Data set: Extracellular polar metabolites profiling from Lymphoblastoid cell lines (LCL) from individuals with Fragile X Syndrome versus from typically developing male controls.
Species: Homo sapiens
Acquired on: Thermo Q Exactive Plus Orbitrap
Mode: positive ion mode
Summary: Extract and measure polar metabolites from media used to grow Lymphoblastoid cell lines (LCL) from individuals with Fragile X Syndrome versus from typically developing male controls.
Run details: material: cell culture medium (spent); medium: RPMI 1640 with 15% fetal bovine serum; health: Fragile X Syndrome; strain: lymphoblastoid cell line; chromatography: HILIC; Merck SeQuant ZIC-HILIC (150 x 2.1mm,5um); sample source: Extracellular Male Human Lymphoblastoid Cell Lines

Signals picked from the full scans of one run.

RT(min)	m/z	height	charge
8.66	96.081	1.8e6	-
8.66	104.071	9.6e5	-
8.68	227.113	1.5e7	1
8.68	118.061	2.8e6	-
8.68	175.071	2.2e6	1
8.68	210.087	8.5e5	1
8.68	98.097	7.2e5	-
8.73	242.077	4.0e6	1
8.73	118.086	2.1e6	-
8.73	192.024	1.4e6	1
8.73	365.105	7.3e5	1
8.73	148.054	5.6e5	-
8.73	373.014	5.2e5	-
8.75	84.045	2.7e7	1
8.75	156.077	2.5e7	1
8.75	110.071	9.2e6	1
8.75	102.055	8.8e6	1
8.75	171.149	2.5e6	-
8.75	106.050	1.2e6	-
8.75	351.033	7.6e5	-
8.75	170.042	5.2e5	-
8.78	148.060	9.5e7	1
8.78	74.097	1.1e7	-
8.78	88.076	6.9e6	-
8.78	115.123	3.0e6	-
8.78	131.053	2.4e6	1
8.78	171.076	1.5e6	-
8.78	129.066	1.3e6	-
8.78	87.092	1.0e6	-
8.78	132.102	7.8e5	-
8.80	118.061	7.2e6	1
8.80	95.061	5.0e5	-
8.82	74.097	1.0e7	-
8.85	199.044	1.6e6	1
8.85	70.066	7.0e5	-
8.87	159.076	9.2e6	1
8.87	176.103	7.7e6	1
8.87	184.073	3.1e6	1
8.87	113.071	1.0e6	1
8.90	198.085	4.7e6	1
8.90	214.058	5.9e5	-
8.90	162.076	5.8e5	-
8.92	134.045	1.7e6	1
8.94	88.076	6.6e6	-
8.94	164.074	7.7e5	1
8.97	96.081	1.6e6	-
8.97	178.008	7.8e5	-
9.02	74.097	1.1e7	-
9.04	88.076	6.6e6	-
9.09	88.076	6.6e6	-
9.09	111.092	1.9e6	-
9.16	276.119	7.0e5	1
9.26	96.081	1.5e6	-
9.36	87.092	9.0e5	-
9.38	74.097	1.1e7	-
9.38	263.013	5.8e6	1
9.38	284.994	9.2e5	-
9.38	278.987	7.5e5	-
9.38	285.020	5.9e5	1
9.40	241.031	1.7e7	1
9.40	151.983	4.5e5	-
9.43	104.107	3.1e6	-
9.45	74.097	1.1e7	-
9.45	111.092	1.8e6	-
9.45	96.081	1.6e6	-
9.48	87.092	9.6e5	-
9.48	70.066	5.4e5	-
9.50	74.097	1.2e7	-
9.53	104.107	8.6e6	-
9.55	74.097	1.2e7	-
9.55	305.097	1.7e6	1
9.65	461.918	4.2e5	-
9.67	148.060	6.7e5	1
9.67	438.842	5.3e5	-
9.69	87.092	7.7e5	-
9.69	118.086	6.8e5	-
9.72	88.076	6.8e6	-
9.72	115.123	2.4e6	-
9.74	130.159	4.2e6	-
9.77	218.124	7.6e5	1
9.79	114.091	1.0e6	-
9.81	104.103	9.2e5	-
9.88	74.097	1.1e7	-
9.88	115.123	2.5e6	-
9.88	104.114	4.6e5	-
9.91	105.110	1.4e7	1
9.91	104.104	1.7e6	-
9.91	104.111	1.5e6	-
9.91	87.092	8.2e5	-
9.93	291.118	5.2e5	1
9.98	104.107	2.4e8	-
9.98	105.104	9.2e5	-
9.98	142.948	6.6e5	-
10.03	74.097	1.1e7	-
10.08	70.066	5.4e5	-
10.10	74.097	1.2e7	-
10.10	104.111	8.7e5	-
10.15	105.110	5.1e6	-
10.15	337.171	1.8e6	1
10.17	295.149	1.2e6	1
10.20	115.123	2.5e6	-
10.20	144.048	8.8e5	-
10.22	74.097	1.2e7	-
10.25	265.111	4.5e6	1
10.25	122.071	2.3e6	1
10.25	132.102	6.8e5	-
10.25	112.087	4.8e5	-
10.27	111.092	1.7e6	-
10.27	96.081	1.4e6	-
10.27	139.123	8.6e5	-
10.29	87.092	8.2e5	-
10.32	72.081	2.0e6	-
10.39	88.076	6.6e6	1
10.44	175.144	2.6e6	1
10.54	74.097	1.2e7	-
10.54	87.092	8.7e5	-
10.54	105.111	6.1e5	-
10.56	115.123	2.3e6	-
10.56	111.092	1.5e6	-
10.66	203.150	1.1e7	1
10.73	87.092	7.4e5	-
10.73	118.086	6.4e5	-
10.76	88.076	6.2e6	-
10.76	111.092	1.5e6	-
10.78	222.116	1.5e6	1
10.85	88.076	5.7e6	-
10.88	74.097	1.0e7	-
10.88	96.081	1.1e6	-
10.90	189.090	8.8e5	-
10.97	74.097	1.1e7	-
11.02	87.092	5.9e5	-
11.19	88.076	5.1e6	-
11.19	96.081	8.0e5	-
11.19	86.097	4.6e5	1
11.24	133.097	6.9e5	-
11.24	87.092	5.0e5	-
11.34	133.097	7.9e6	-
11.34	115.087	2.6e6	-
11.36	74.097	7.1e6	-
11.36	70.066	1.3e6	-
11.39	189.160	3.4e6	1
11.44	274.092	8.3e5	-
11.46	116.071	2.6e7	-
11.46	133.097	2.2e7	-
11.46	115.087	7.9e6	1
11.53	116.071	3.0e7	1
11.53	177.087	2.2e6	1
11.56	133.097	2.7e7	1
11.56	115.087	1.0e7	1
11.56	70.066	3.0e6	1
11.56	177.061	9.5e5	1
11.56	97.076	6.4e5	-
11.58	155.079	7.9e5	-
11.66	117.074	1.2e6	-
11.83	104.107	2.5e6	-
11.83	118.086	1.2e6	-
11.83	130.050	8.9e5	-
11.83	147.076	6.7e5	-
11.83	132.077	6.5e5	-
11.83	175.119	4.4e5	-
11.85	111.092	1.0e6	-
11.87	88.076	5.1e6	-
11.87	87.092	5.0e5	-
11.95	74.097	9.9e6	-
11.95	161.128	2.2e6	1
11.95	115.123	1.6e6	-
11.95	123.040	6.0e5	-
11.95	128.954	5.5e5	-
12.02	74.097	1.0e7	-
12.05	87.092	5.6e5	-
12.09	104.107	1.3e6	-
12.12	88.076	5.3e6	-
12.14	115.123	1.7e6	-
12.19	74.097	1.0e7	-
12.19	128.954	7.7e5	-
12.22	88.076	6.1e6	-
12.22	104.107	3.7e6	1
12.22	116.071	3.3e6	-
12.22	118.086	2.1e6	1
12.22	72.081	1.7e6	-
12.22	111.092	1.4e6	-
12.22	130.050	1.2e6	-
12.22	132.077	1.2e6	-
12.22	147.076	1.1e6	-
12.22	114.066	7.9e5	-
12.22	175.119	7.9e5	-
12.29	123.040	6.4e5	-
12.34	96.081	8.3e5	-
12.36	74.097	1.3e7	-
12.36	160.076	7.8e5	-
12.41	84.081	1.9e6	-
12.46	116.071	1.2e6	-
12.48	74.097	1.2e7	-
12.48	88.076	5.7e6	-
12.48	70.066	5.0e5	-
12.51	115.123	1.6e6	-
12.51	90.092	5.6e5	1
12.53	234.077	4.5e5	-
12.56	84.081	5.2e6	1
12.58	191.102	6.8e5	1
